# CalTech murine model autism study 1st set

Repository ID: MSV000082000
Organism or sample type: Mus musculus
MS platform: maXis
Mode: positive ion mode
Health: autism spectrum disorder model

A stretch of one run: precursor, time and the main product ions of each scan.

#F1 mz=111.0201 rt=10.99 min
MAJOR (> 30 %):
78.999,88.004,97.010,100.015
MODERATE (10–30 %):
80.000,92.002,97.999,109.019
MINOR (≤ 10 %):
106.017

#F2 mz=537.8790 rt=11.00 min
MAJOR (> 30 %):
89.060,133.085,207.032,254.139,355.067,356.078,371.067,529.372,529.867,537.880

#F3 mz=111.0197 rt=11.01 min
MAJOR (> 30 %):
78.997,88.003,97.009,98.001,100.012
MODERATE (10–30 %):
79.997,84.989,89.000,107.011,109.016

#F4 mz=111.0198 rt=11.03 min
MAJOR (> 30 %):
78.999,88.004,89.002,93.001,97.010,100.014
MODERATE (10–30 %):
83.995,98.005,99.125,101.011

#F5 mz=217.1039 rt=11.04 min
MAJOR (> 30 %):
217.103
MODERATE (10–30 %):
133.931,135.923,201.131
MINOR (≤ 10 %):
174.958

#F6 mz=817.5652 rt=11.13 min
MAJOR (> 30 %):
184.073
MODERATE (10–30 %):
806.578,807.575
MINOR (≤ 10 %):
146.981,185.077,439.132,645.497,769.476,814.550,814.680

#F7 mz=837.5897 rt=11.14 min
MAJOR (> 30 %):
184.073,837.592
MODERATE (10–30 %):
478.330,550.328,833.607,834.539,834.583,835.032,835.537,836.037

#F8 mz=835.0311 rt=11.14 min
MAJOR (> 30 %):
184.073,831.557,832.590
MODERATE (10–30 %):
478.328,550.329,835.038
MINOR (≤ 10 %):
647.490,771.491,772.498,830.553

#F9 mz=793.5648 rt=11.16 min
MAJOR (> 30 %):
793.564
MODERATE (10–30 %):
184.073,623.505
MINOR (≤ 10 %):
170.057,605.557,649.516,789.528,789.615,790.553,790.618

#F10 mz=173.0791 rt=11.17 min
MAJOR (> 30 %):
173.079
MODERATE (10–30 %):
130.060
MINOR (≤ 10 %):
128.106,133.926,148.943

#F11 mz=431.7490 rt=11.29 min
MAJOR (> 30 %):
140.987,163.013,184.074
MODERATE (10–30 %):
86.096,125.001,192.999,211.024,382.167,385.162,419.258

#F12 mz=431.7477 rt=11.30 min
MAJOR (> 30 %):
86.097,124.999,163.016,184.072,385.166,431.747
MODERATE (10–30 %):
189.002,198.998,231.065,382.170

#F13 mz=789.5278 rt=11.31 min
MAJOR (> 30 %):
184.072
MODERATE (10–30 %):
623.504
MINOR (≤ 10 %):
164.005,170.054,185.077,605.546,624.501,647.503,649.521,789.519

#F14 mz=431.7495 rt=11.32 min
MAJOR (> 30 %):
184.073,382.170
MODERATE (10–30 %):
86.095,163.013,211.025,215.030,217.017,243.015,385.163,419.256

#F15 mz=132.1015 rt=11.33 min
MAJOR (> 30 %):
86.094,111.020,132.103
MINOR (≤ 10 %):
78.998,84.995,88.002,93.002,109.018,116.977,120.991

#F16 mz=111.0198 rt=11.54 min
MAJOR (> 30 %):
88.003,106.015
MODERATE (10–30 %):
91.011,93.001,97.011,98.003,100.012,101.009,111.020
MINOR (≤ 10 %):
83.997

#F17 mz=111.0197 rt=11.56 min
MAJOR (> 30 %):
88.004,97.010,97.998,100.013,109.019
MODERATE (10–30 %):
78.996,79.996,83.995,106.015,107.014

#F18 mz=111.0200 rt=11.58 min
MAJOR (> 30 %):
78.999,88.003,97.009,98.001,100.011,101.009
MODERATE (10–30 %):
83.998,87.007,91.008,109.018

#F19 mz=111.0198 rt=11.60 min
MAJOR (> 30 %):
83.997,88.004,97.008,100.014
MODERATE (10–30 %):
106.018,109.019

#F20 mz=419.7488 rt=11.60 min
MAJOR (> 30 %):
124.998,157.014,182.011,184.075,185.012,199.017,229.046,358.173,359.153,361.169

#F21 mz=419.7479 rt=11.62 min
MAJOR (> 30 %):
86.097,184.076,358.163,361.167,363.161
MODERATE (10–30 %):
168.999,185.001,207.028,211.031,265.075

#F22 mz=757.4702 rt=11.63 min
MAJOR (> 30 %):
184.073,379.239
MODERATE (10–30 %):
251.081,308.151,380.243
MINOR (≤ 10 %):
185.076,252.084,309.155,378.234,754.537

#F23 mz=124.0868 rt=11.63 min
MAJOR (> 30 %):
124.087
MINOR (≤ 10 %):
80.048

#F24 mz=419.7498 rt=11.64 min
MAJOR (> 30 %):
125.000,163.016,182.993,184.073,265.072,358.170,361.176
MODERATE (10–30 %):
185.009,229.034,363.160

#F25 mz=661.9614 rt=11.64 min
MAJOR (> 30 %):
661.962
MODERATE (10–30 %):
85.098,133.085,650.958,653.959,659.982
MINOR (≤ 10 %):
177.111,631.932,651.468,659.479

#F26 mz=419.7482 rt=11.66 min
MAJOR (> 30 %):
86.094,163.019,179.013,184.072,225.040,227.027,358.176,361.167,363.160
MODERATE (10–30 %):
174.988

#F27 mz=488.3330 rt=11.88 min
MAJOR (> 30 %):
488.329
MODERATE (10–30 %):
210.122,477.342,477.845
MINOR (≤ 10 %):
89.058,351.190,380.795,435.063,485.347,486.356

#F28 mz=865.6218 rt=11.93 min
MAJOR (> 30 %):
865.623
MINOR (≤ 10 %):
133.089,177.116,184.073,745.489,861.665,862.434,862.526,862.668,863.500

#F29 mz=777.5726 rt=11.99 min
MAJOR (> 30 %):
146.981,184.073,721.478
MODERATE (10–30 %):
575.503,597.485,598.489,722.483,777.570
MINOR (≤ 10 %):
86.096,125.000

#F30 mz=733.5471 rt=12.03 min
MAJOR (> 30 %):
184.073,733.547
MINOR (≤ 10 %):
86.097,125.001,178.127,185.073,575.492,730.558,730.602,731.614
